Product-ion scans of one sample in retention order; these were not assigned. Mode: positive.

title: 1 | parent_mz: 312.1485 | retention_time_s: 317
Ion m/z    Relative
312.1489   940
310.2006   23
283.1114   22
281.1466   20
269.0626   21
267.1425   20
253.1714   17
248.0760   18
239.1366   18
228.0574   151
227.0549   1000
208.1169   31
201.0710   17
201.0340   18
199.0555   201
198.0563   25
197.0417   192
196.1183   31
180.0883   30
171.0500   21
170.0479   118
169.0440   824
165.0907   24
164.0831   56
161.0418   83
159.0199   31
152.0382   24
148.9987   20
142.0512   51
141.0459   546
138.0666   61
131.0239   79
121.0748   42
115.0270   54
113.0536   70
112.0486   376
//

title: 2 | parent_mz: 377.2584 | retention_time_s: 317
Ion m/z    Relative
377.2580   1000
375.2853   20
375.2445   30
359.2786   29
358.2740   135
357.2696   435
339.2574   42
334.1325   16
321.2501   20
311.2634   14
284.2838   19
275.1891   14
263.1906   14
261.1687   18
249.1671   15
243.1955   31
229.1803   15
221.1391   19
217.1780   15
215.1634   37
203.1581   23
195.1216   22
189.1426   18
177.1079   25
175.1294   38
167.0859   31
161.1137   15
149.1077   22
147.0935   33
135.0905   37
121.0761   23
119.0587   41
117.0427   15
107.0582   22
91.0237    17
81.0396    17
//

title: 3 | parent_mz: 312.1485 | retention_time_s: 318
Ion m/z    Relative
312.1476   1000
300.1738   50
299.1244   27
269.0666   25
254.2285   32
251.0982   28
245.1326   46
235.1367   41
228.0591   172
227.0543   802
226.1357   27
200.0634   50
199.0584   120
198.0468   33
197.0409   227
183.0714   27
180.0900   29
179.0424   33
170.0461   32
169.0445   705
164.0837   77
161.0361   38
160.0290   32
159.0178   25
153.0890   43
142.0474   43
141.0452   494
138.0758   32
132.0272   63
131.0245   69
130.9832   29
121.0730   46
115.0308   29
112.0487   386
86.0657    60
84.0485    85
//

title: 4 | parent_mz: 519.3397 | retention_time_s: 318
Ion m/z    Relative
519.3403   1000
517.3463   34
517.3065   23
517.2331   12
516.3843   11
516.2956   8
503.3539   8
501.3137   8
477.2422   8
460.3186   27
459.3196   44
457.3161   7
449.2479   23
431.2403   28
418.3083   29
417.3102   55
415.2909   9
413.2278   18
406.1092   7
396.2261   8
395.2185   12
366.2263   8
281.2138   7
247.1547   7
235.1246   8
180.0837   8
178.0186   7
161.1092   11
142.0458   30
141.0420   435
131.0605   12
123.0291   24
122.0744   10
107.0595   9
103.0108   9
92.0253    9
//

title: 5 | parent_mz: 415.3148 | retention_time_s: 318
Ion m/z    Relative
415.3152   580
399.3133   36
398.3064   272
397.3031   1000
379.2952   24
357.2650   20
315.2190   31
301.2018   25
289.2046   27
287.1877   41
273.2116   16
255.1956   54
254.1881   25
253.1860   20
241.1791   19
239.1632   27
227.1630   55
219.1591   16
213.1451   45
201.1411   23
199.1293   31
187.1285   19
185.1152   31
173.1116   24
171.0956   31
161.1102   28
159.0938   49
157.0786   15
149.1084   26
147.0931   30
145.0783   71
135.0922   22
133.0764   29
131.0597   27
119.0594   30
81.0389    23
//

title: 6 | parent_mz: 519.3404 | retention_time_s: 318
Ion m/z    Relative
519.3394   1000
517.3821   43
517.3156   37
516.3011   9
503.3430   9
502.3045   7
501.3240   11
491.2895   6
485.3173   8
462.1646   6
461.3255   7
460.3181   19
459.3201   53
450.2540   6
449.2488   25
431.2383   12
418.3046   30
417.3044   94
413.2312   9
397.3077   9
333.0866   6
330.3372   7
295.1457   7
198.0947   6
186.0563   8
169.1030   6
161.1115   8
142.0453   42
141.0424   502
123.0307   22
121.0759   14
103.0113   13
95.0195    7
93.0402    10
84.9977    8
81.0363    7
//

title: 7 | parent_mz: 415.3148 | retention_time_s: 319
Ion m/z    Relative
415.3149   602
413.2951   28
399.3136   34
398.3074   260
397.3038   1000
395.2912   21
379.2941   31
303.2194   20
289.1990   21
287.1895   26
273.2085   21
255.1963   66
254.1882   49
253.1819   41
241.1780   28
239.1640   48
227.1647   61
215.1611   22
213.1460   78
199.1304   38
185.1120   29
175.1284   23
173.1113   43
171.0959   33
161.1075   20
159.0943   57
157.0798   32
147.0928   31
145.0778   48
143.0618   34
135.0925   24
133.0765   25
131.0609   31
121.0751   23
119.0603   43
93.0421    34
//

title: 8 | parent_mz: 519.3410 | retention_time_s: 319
Ion m/z    Relative
519.3401   1000
517.3841   35
517.3030   29
516.3756   10
516.3264   7
502.3289   9
501.3226   7
481.3073   5
475.2836   5
461.3211   6
460.3231   11
459.3146   41
450.2566   6
449.2655   5
439.2801   6
418.3009   16
417.3050   42
332.3025   5
321.1195   6
293.1738   5
149.1090   6
143.0471   5
142.0454   39
141.0420   443
123.0296   15
121.0693   5
113.0311   6
103.0107   7
101.0311   7
95.0547    8
//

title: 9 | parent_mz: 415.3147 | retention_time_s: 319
Ion m/z    Relative
415.3139   492
399.3086   41
398.3057   320
397.3032   1000
379.2925   26
315.2178   24
303.2272   22
301.2052   22
289.2045   37
287.1857   53
255.1970   42
254.1890   25
253.1829   31
241.1808   39
239.1627   56
227.1642   55
215.1614   34
213.1482   62
199.1302   32
175.1252   20
173.1134   27
171.0953   28
161.1118   35
159.0968   59
157.0793   48
149.1087   32
147.0931   31
145.0785   74
135.0931   31
133.0764   39
131.0612   37
121.0757   27
119.0586   22
107.0587   29
95.0551    22
93.0408    23
//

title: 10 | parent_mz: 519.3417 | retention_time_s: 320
Ion m/z    Relative
519.3400   1000
517.3835   29
517.3212   18
517.2807   17
516.3456   11
507.2966   8
490.2816   8
489.2935   7
461.3271   8
460.3153   11
459.3218   41
435.2481   13
431.2467   13
431.2063   7
430.5122   7
425.2581   8
418.3078   12
417.3081   76
398.3011   8
353.1563   8
263.2290   8
245.1393   8
237.1589   9
223.1225   7
191.1558   7
184.0530   10
171.0945   8
157.0828   7
143.0625   10
143.0440   9
142.0446   39
141.0420   424
135.0910   11
131.0594   10
123.0274   20
103.0112   8
//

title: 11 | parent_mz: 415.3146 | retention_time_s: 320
Ion m/z    Relative
415.3139   476
399.3091   28
398.3062   300
397.3027   1000
379.2908   39
315.2207   21
303.2189   23
301.2028   28
289.2035   38
287.1887   27
255.1951   39
254.1885   20
253.1782   17
245.1749   20
241.1789   39
239.1633   35
227.1613   44
215.1641   22
213.1466   65
201.1482   26
199.1297   54
187.1292   24
185.1110   19
173.1117   31
171.0952   25
161.1105   22
159.0941   61
157.0809   21
147.0938   34
145.0778   71
143.0613   17
133.0777   36
131.0603   22
119.0580   40
97.0729    18
95.0579    19
//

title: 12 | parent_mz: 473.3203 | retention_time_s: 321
Ion m/z    Relative
473.3184   1000
471.2985   31
465.5075   12
457.3593   15
455.3131   11
453.1867   18
439.3511   15
439.3210   13
428.1680   12
415.2809   23
397.2998   17
378.7310   11
369.1281   15
357.2862   17
321.2030   13
320.0445   11
299.2448   27
290.2115   14
223.1513   18
213.1463   14
193.1463   11
191.0919   12
188.0988   11
188.0260   11
173.1184   18
173.0924   17
159.0917   18
147.0917   15
145.0772   28
135.0549   21
125.0693   16
123.0560   12
119.0580   16
109.0703   13
107.0559   19
81.0391    20
//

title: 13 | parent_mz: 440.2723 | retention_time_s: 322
Ion m/z    Relative
440.2697   366
438.2865   17
425.2738   14
423.3452   14
423.2610   26
422.2624   149
402.3372   12
380.2201   14
379.2181   60
376.3127   11
371.1666   11
321.2698   11
301.2531   35
300.2490   208
299.2466   1000
299.1952   10
269.2469   13
268.2507   89
258.1614   11
243.2257   11
216.0435   36
199.0404   14
191.1699   10
173.0043   11
163.1297   11
154.9880   26
139.0857   10
95.0559    22
85.0707    14
//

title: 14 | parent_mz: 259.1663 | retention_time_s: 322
Ion m/z    Relative
259.1670   1000
251.1555   21
247.1487   102
238.1484   27
231.1317   26
230.1259   111
229.1156   34
227.1106   50
220.1353   22
216.1244   56
216.1058   34
215.1004   99
214.1285   26
214.0959   26
202.1146   23
200.0737   53
198.0741   26
188.0851   119
187.1082   46
185.0530   20
184.0918   39
181.1003   22
175.0368   34
172.0918   33
158.0661   23
158.0347   21
154.9214   31
149.0470   20
146.0368   22
138.0713   26
136.0877   37
134.0717   146
122.0714   83
114.0102   22
110.0751   29
93.0394    21
//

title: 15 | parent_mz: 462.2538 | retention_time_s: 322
Ion m/z    Relative
462.2542   1000
460.3399   428
459.3407   483
459.2241   60
455.7576   80
447.3545   89
446.4014   79
446.3444   76
445.3143   87
443.3372   84
427.2928   96
425.2940   90
423.2865   62
420.2175   126
419.2110   502
401.1879   82
376.2015   63
362.2891   66
355.2194   68
311.1569   79
300.2534   72
299.2446   109
247.1573   94
207.0964   63
207.0476   87
203.1564   62
194.9898   162
170.0938   60
151.0557   103
149.0729   125
135.0911   64
133.0821   60
120.9392   90
117.0427   59
83.0541    62
79.0238    66
//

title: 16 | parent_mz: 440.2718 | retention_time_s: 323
Ion m/z    Relative
440.2711   429
438.2836   14
433.2966   10
423.2999   13
423.2610   46
422.2592   181
380.2187   11
379.2211   83
300.2500   219
299.2467   1000
269.2497   13
268.2516   78
254.0879   11
229.0308   13
216.0465   37
198.0348   11
173.0029   24
154.9868   65
137.1079   18
123.9891   12
109.0730   17
97.0724    16
95.0573    13
83.0533    11
//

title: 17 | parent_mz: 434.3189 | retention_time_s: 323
Ion m/z    Relative
432.2426   125
431.2366   41
428.1701   47
418.3308   41
417.3140   345
417.2556   66
416.3112   1000
414.3051   39
401.3309   64
373.2263   54
370.1970   50
341.2721   183
333.2291   58
324.2648   61
323.2602   117
318.1850   45
301.1317   38
295.1367   65
229.1796   66
219.1631   44
211.1308   54
195.1219   40
183.0963   41
175.1308   53
171.0933   58
169.0982   54
151.1242   44
147.0943   45
141.0408   73
135.0934   84
133.0774   38
121.0793   48
115.0261   49
95.0569    58
79.0231    40
76.0070    47
//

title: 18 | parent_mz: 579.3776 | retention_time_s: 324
Ion m/z    Relative
579.3766   296
577.3848   73
577.3314   48
577.2795   57
563.3708   74
562.3741   233
561.3663   757
558.3031   48
546.3651   46
545.3697   89
544.3581   552
543.3569   1000
459.3448   62
340.2626   81
339.2569   162
321.2455   96
297.2481   46
297.2083   123
239.1636   63
231.1592   42
229.1850   53
225.1476   69
206.0814   101
205.0797   306
203.1672   51
189.0548   210
188.0506   667
187.1257   46
180.0875   57
170.0404   47
162.0320   41
161.1099   48
160.0718   44
146.0370   171
140.0461   51
130.0652   41
//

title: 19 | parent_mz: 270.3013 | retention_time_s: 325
Ion m/z    Relative
270.3032   1000
255.1853   23
254.1205   18
253.1622   16
251.1955   21
250.1472   26
241.1468   23
233.1142   30
232.9127   22
232.1911   16
228.9709   20
226.2384   63
216.0928   21
213.9299   15
213.0682   17
192.0400   17
189.1408   21
187.2069   26
186.2020   143
171.0948   20
169.0664   19
165.1053   17
161.1083   17
157.0771   18
154.9248   19
147.0961   16
136.0689   16
130.0627   16
117.8572   17
114.1038   22
99.0525    16
95.0571    16
92.0278    17
86.0689    16
85.0363    16
79.0230    25
//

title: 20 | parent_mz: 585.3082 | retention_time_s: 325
Ion m/z    Relative
585.3056   1000
583.3625   77
582.3747   109
582.2834   62
577.3235   56
569.3190   59
566.3312   57
564.3850   72
561.3149   65
494.2974   65
476.2663   62
433.2311   134
432.2234   140
420.2211   111
418.2020   83
406.2067   187
367.1278   58
311.1289   56
308.1598   64
299.1342   95
297.1178   132
286.0548   155
270.1215   66
269.1136   59
268.1289   74
267.1345   276
267.1048   79
261.1450   61
252.2534   96
243.0166   57
238.0960   61
224.9980   61
166.0645   138
159.0993   74
141.0729   60
122.0671   109
//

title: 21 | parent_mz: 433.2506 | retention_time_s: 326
Ion m/z    Relative
433.2506   1000
431.2316   366
417.2585   30
416.3070   94
415.3123   38
415.2608   35
414.2337   43
413.2973   49
413.1744   30
398.0435   30
389.2352   27
378.3076   27
373.2185   69
371.1477   30
355.2080   71
353.7592   31
341.2821   33
337.6629   28
331.2434   32
318.2395   36
307.1366   27
300.1914   31
284.1863   28
274.0883   28
259.1916   32
213.1498   28
207.1185   27
199.1238   35
195.1186   41
171.0980   50
169.8182   27
141.0431   40
133.0758   53
124.9974   33
119.0610   71
81.0368    43
//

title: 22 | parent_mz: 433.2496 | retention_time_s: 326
Ion m/z    Relative
433.2514   1000
431.2333   579
430.2561   34
417.1624   43
405.1534   82
386.1660   33
379.2786   33
377.1957   39
373.2255   59
361.1357   31
345.2864   32
331.2181   48
329.1947   34
303.1858   38
285.1676   40
282.2250   42
281.1703   32
276.2565   33
270.2158   38
255.1956   48
253.1842   38
237.1608   38
221.1235   31
213.1055   33
209.1402   41
207.1544   32
173.1109   48
165.1091   32
145.0855   33
141.0408   54
136.9061   172
115.0118   35
114.0401   33
105.0407   56
98.9524    45
76.0058    64
//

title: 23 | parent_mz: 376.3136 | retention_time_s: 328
Ion m/z    Relative
376.3116   1000
374.2345   55
358.2942   93
357.2673   211
341.2763   91
313.0994   46
311.2319   58
296.2545   46
295.2249   45
261.2534   62
260.0707   48
255.1120   51
252.1433   63
251.1358   265
221.1409   61
213.1511   65
206.1579   72
202.1485   53
179.0837   49
177.1109   167
175.9706   49
173.1296   75
163.1277   94
161.1096   90
150.1109   56
149.1127   51
149.0722   118
145.0842   45
139.0820   52
135.0922   226
130.0415   47
123.0927   47
110.0437   45
109.0814   69
105.0385   58
95.0559    127
//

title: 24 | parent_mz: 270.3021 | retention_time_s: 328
Ion m/z    Relative
270.3028   1000
261.1451   13
259.0388   20
252.9310   13
250.8523   12
249.0739   12
248.1127   15
234.1287   15
233.1763   14
231.9149   13
228.2805   21
228.1072   15
217.1062   18
211.1363   12
207.1943   12
199.9007   12
189.1102   11
187.2037   11
186.2010   105
184.1956   12
180.8424   12
165.9837   15
165.1452   14
165.0689   16
156.8930   20
155.0603   12
154.9805   12
153.0045   12
133.0789   13
122.0783   11
113.0306   11
97.0721    14
95.0556    12
85.0695    11
83.0533    11
77.9535    22
//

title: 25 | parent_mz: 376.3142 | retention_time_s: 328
Ion m/z    Relative
376.3127   1000
374.1341   89
358.3072   65
357.2735   167
341.2767   33
315.2141   25
302.7190   34
281.8976   25
259.1648   53
251.1442   103
245.1760   50
243.1982   30
234.1627   25
233.1133   27
219.1547   33
215.1641   29
211.1283   29
191.1274   41
189.1394   29
184.1496   24
182.1396   45
173.1110   25
170.0866   26
165.1114   27
163.1241   30
163.0897   47
161.1115   26
149.1082   45
135.0923   78
133.0384   28
131.0633   39
123.0919   29
109.0722   24
100.0460   28
95.0565    53
83.0543    52
//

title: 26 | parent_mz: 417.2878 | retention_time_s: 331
Ion m/z    Relative
415.3165   108
415.2686   155
401.3260   69
401.2722   46
400.3216   84
400.2797   102
399.2789   611
397.3120   57
382.2724   45
381.2705   137
371.4261   46
365.3102   45
352.2244   58
313.2450   104
312.2426   1000
294.2354   53
284.2501   88
266.2406   127
238.2387   49
237.2046   239
237.1140   52
231.2010   56
227.1614   65
207.0896   45
189.1414   55
165.0699   65
163.0487   192
145.0366   398
139.0590   49
123.0554   49
121.0755   61
116.0088   88
107.0572   83
106.0215   218
99.0516    60
81.0400    49
//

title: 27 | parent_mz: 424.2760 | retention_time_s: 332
Ion m/z    Relative
424.2780   1000
422.3365   62
422.2743   114
408.6609   64
406.2628   210
400.6997   45
391.2808   46
387.2386   56
381.2372   61
379.2823   47
363.2623   62
350.2390   50
341.1672   56
331.1852   64
295.1774   68
270.2623   237
260.0795   45
257.2113   48
253.2576   114
252.2546   741
237.1452   53
223.1510   61
207.1595   69
205.0848   47
203.1228   46
162.1180   60
159.0979   129
154.9853   130
148.0359   51
135.0929   59
126.0366   49
108.0153   64
98.9565    54
98.0689    47
93.0405    123
84.0498    65
//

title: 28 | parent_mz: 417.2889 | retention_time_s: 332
Ion m/z    Relative
415.3209   70
415.2859   31
415.2429   29
401.2845   39
400.2791   66
399.2777   630
397.3037   24
383.3250   25
381.2673   57
347.6666   26
328.1424   32
326.2547   25
314.2481   30
313.2484   176
312.2440   1000
294.2331   32
284.2434   70
266.2305   69
257.2129   53
255.1957   26
237.2046   148
219.1879   24
191.0857   44
189.1452   29
187.0516   25
164.0534   32
163.0510   130
147.0946   35
145.0383   327
119.0580   38
116.0083   49
115.0483   24
106.0221   290
95.0583    49
88.0129    28
83.0175    29
//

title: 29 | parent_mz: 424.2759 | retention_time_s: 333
Ion m/z    Relative
424.2766   1000
422.2810   93
407.2732   39
406.2667   120
381.2325   36
351.2534   37
345.7704   51
313.1924   37
312.0276   42
306.6950   36
288.1310   38
287.1357   43
279.1223   63
270.2667   163
263.2198   37
254.2597   60
253.2631   107
252.2554   767
237.0901   33
235.1150   40
231.0966   40
228.8521   35
207.1936   34
205.1437   37
199.1276   36
198.0311   33
191.1199   37
175.0233   61
154.9890   89
142.0126   36
141.9708   47
139.0452   36
111.0536   39
96.0527    33
86.0632    33
84.0509    40
//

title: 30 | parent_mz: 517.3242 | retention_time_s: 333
Ion m/z    Relative
517.3243   1000
515.3638   73
515.3278   63
515.2878   88
515.2382   30
514.3933   39
501.3890   33
500.3272   28
499.3056   56
497.2352   35
486.2783   30
485.2455   28
483.3117   44
473.2880   43
418.6698   30
358.2697   44
327.2043   33
294.1893   42
269.1219   29
238.0850   27
187.0794   33
184.0529   375
172.9346   30
165.0664   30
150.0729   43
147.0927   33
141.0410   51
139.0260   386
135.0936   57
124.9742   47
121.0149   34
119.0591   28
95.0549    26
93.0400    31
93.0134    29
81.0370    27
//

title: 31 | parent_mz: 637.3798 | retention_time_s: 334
Ion m/z    Relative
637.3845   725
635.4172   78
635.3890   73
634.4088   78
619.2669   66
602.2153   62
584.9402   70
557.3572   75
518.6827   73
517.3049   110
475.3308   82
457.3067   149
408.1548   82
383.2903   66
355.2751   86
349.2086   70
341.2662   95
315.2764   82
315.1375   58
314.2625   335
313.2613   1000
303.1475   80
218.1367   69
201.0863   91
201.0526   71
197.0299   66
183.0450   149
177.1107   60
168.0799   102
163.0368   70
149.0743   57
136.0891   100
127.0165   158
122.0518   61
91.0096    97
84.9974    80
//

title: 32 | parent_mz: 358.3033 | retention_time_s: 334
Ion m/z    Relative
358.2994   1000
348.1785   152
341.2707   202
339.2648   276
318.7516   171
315.0547   198
284.1601   187
281.2237   179
269.1666   163
247.1494   249
227.1682   233
215.1679   206
205.1802   179
203.1599   261
195.1188   230
187.1305   163
182.0991   160
181.0586   202
168.0733   152
166.1078   163
149.0698   156
148.1013   148
147.0936   276
143.0278   183
138.1093   152
135.0934   206
133.0763   366
121.0792   300
119.0583   269
105.0429   206
97.0710    179
96.0588    163
95.0561    214
84.0570    152
83.0559    152
74.9927    160
//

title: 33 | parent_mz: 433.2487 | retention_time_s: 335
Ion m/z    Relative
433.2500   1000
431.2661   32
431.2271   45
418.2425   33
415.3114   30
414.2266   31
413.2925   43
398.3437   29
397.3226   34
397.2953   32
383.0897   29
373.2178   34
367.2589   35
358.2971   38
355.2299   47
352.1254   32
336.1803   34
321.1296   30
317.2339   36
289.2075   40
269.2085   32
261.1730   30
237.1412   30
221.1351   46
216.0914   40
191.1613   29
163.0761   30
156.0577   43
151.0536   29
147.0981   34
133.0781   45
125.0716   36
125.0628   32
123.0889   33
123.0174   45
111.0550   32
//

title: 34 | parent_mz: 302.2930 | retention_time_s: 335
Ion m/z    Relative
302.2948   1000
300.2765   106
285.2842   162
285.0109   66
284.2835   816
282.2697   341
272.1425   91
267.2039   71
266.2678   135
265.1755   75
264.2542   129
261.1050   95
260.1537   76
259.1292   64
254.2664   259
254.0861   75
251.1507   62
241.2578   62
229.1738   95
220.1257   62
171.1551   76
171.0573   60
156.0753   71
155.0441   67
149.1130   64
145.0769   64
144.0535   60
137.0724   69
130.9700   64
126.0247   78
121.0744   113
109.0748   164
93.0404    84
85.0722    164
81.0365    75
80.0278    97
//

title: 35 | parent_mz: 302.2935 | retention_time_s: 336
Ion m/z    Relative
302.2942   1000
300.2815   61
290.2048   33
286.2175   59
285.2908   117
285.2093   91
284.2821   582
283.2707   121
283.1581   39
282.2664   237
281.1400   32
280.9241   33
271.1146   56
267.0782   50
266.2686   38
261.1296   46
258.0991   34
256.0723   31
255.1362   32
254.2714   65
250.2495   33
238.1239   40
230.8694   32
196.0959   34
189.1113   37
173.0447   31
161.1157   63
150.0407   33
149.0738   29
144.0196   30
141.0636   29
138.0032   35
121.0724   85
110.9524   33
109.0706   34
95.0526    39
//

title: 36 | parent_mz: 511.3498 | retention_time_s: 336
Ion m/z    Relative
511.3524   212
509.3574   51
509.3130   96
509.2138   84
506.2939   53
496.7560   50
493.3867   55
492.3091   55
491.3611   70
481.2921   51
473.3842   58
457.3578   55
451.7526   49
437.3618   57
435.2525   57
351.3051   238
350.2982   467
337.2576   59
304.2818   57
294.1778   166
293.1731   1000
284.9881   52
282.2154   50
274.0674   61
220.1624   151
219.1572   926
203.1223   233
182.9934   53
180.0845   61
169.0857   87
168.0815   453
159.0956   76
142.0034   514
121.0761   64
119.0572   76
95.0577    50
//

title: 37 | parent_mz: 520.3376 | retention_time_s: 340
Ion m/z    Relative
520.3365   1000
518.3557   14
518.3272   14
517.3796   8
517.3430   16
517.3041   10
505.3485   11
504.3279   11
503.3273   17
502.3226   66
481.3515   8
462.3178   8
444.2506   12
411.3259   8
338.2725   8
337.2607   9
315.2121   8
305.1747   10
297.1534   14
258.0959   11
243.1543   9
219.2017   8
204.0676   8
186.0654   9
185.0587   41
184.0533   747
166.0414   34
165.0677   8
141.0419   34
138.0655   11
133.0594   9
124.9739   94
105.0847   19
104.0793   314
99.0102    10
86.0651    30
//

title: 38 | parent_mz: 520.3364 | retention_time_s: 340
Ion m/z    Relative
520.3368   1000
518.3723   19
517.3567   12
517.3058   27
515.5788   12
509.4977   9
506.3222   10
503.3246   18
502.3248   73
486.7983   11
471.1244   9
461.3140   13
419.3212   11
403.2705   12
401.1788   10
389.2639   11
378.6910   11
359.1356   11
337.2651   14
289.1252   10
258.0930   40
249.1343   11
204.0687   25
186.0584   10
185.0565   57
184.0537   702
166.0685   11
166.0437   31
141.0421   45
124.9744   71
123.0537   10
119.0616   15
107.0551   20
105.0819   11
104.0788   280
86.0654    56
//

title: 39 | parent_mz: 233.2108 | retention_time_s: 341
Ion m/z    Relative
233.2100   1000
231.2084   28
223.1145   30
217.1759   38
217.1036   25
215.0429   30
207.1624   23
193.8910   31
191.1605   27
179.0297   22
175.0298   25
172.0885   30
163.1250   81
156.1148   28
152.1315   23
151.1292   159
149.1115   70
143.9518   28
143.0568   35
137.1094   52
136.0975   24
135.0922   261
132.9521   19
125.9612   23
122.0774   21
121.0770   221
119.0642   29
113.9347   18
109.0737   26
107.0568   63
97.0716    73
95.0564    194
93.0403    123
85.0720    24
83.0585    54
81.0404    125
//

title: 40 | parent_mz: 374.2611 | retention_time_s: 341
Ion m/z    Relative
374.2619   1000
372.2509   21
372.1992   43
359.2473   18
358.2804   20
357.2770   23
355.2503   29
353.1592   20
352.2494   15
333.1974   16
311.1184   18
301.1697   101
268.1554   15
259.2400   16
250.1477   16
249.1356   17
227.1596   16
217.1817   16
191.1275   27
183.0992   19
177.0781   17
173.0744   17
163.0563   64
159.0954   21
149.1088   16
149.0354   18
148.0638   15
137.1036   17
135.0937   20
131.0224   22
123.0184   312
122.0037   15
107.0559   19
107.0234   37
97.0739    16
81.0387    20
//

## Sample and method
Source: Homo sapiens
Acquired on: maXis
Study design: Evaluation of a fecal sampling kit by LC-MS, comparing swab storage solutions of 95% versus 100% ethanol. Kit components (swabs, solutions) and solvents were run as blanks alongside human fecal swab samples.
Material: feces on swab
Treatment: storage in 95% ethanol
Study: 20200205 FecalKit LCMS Evaluation
Repository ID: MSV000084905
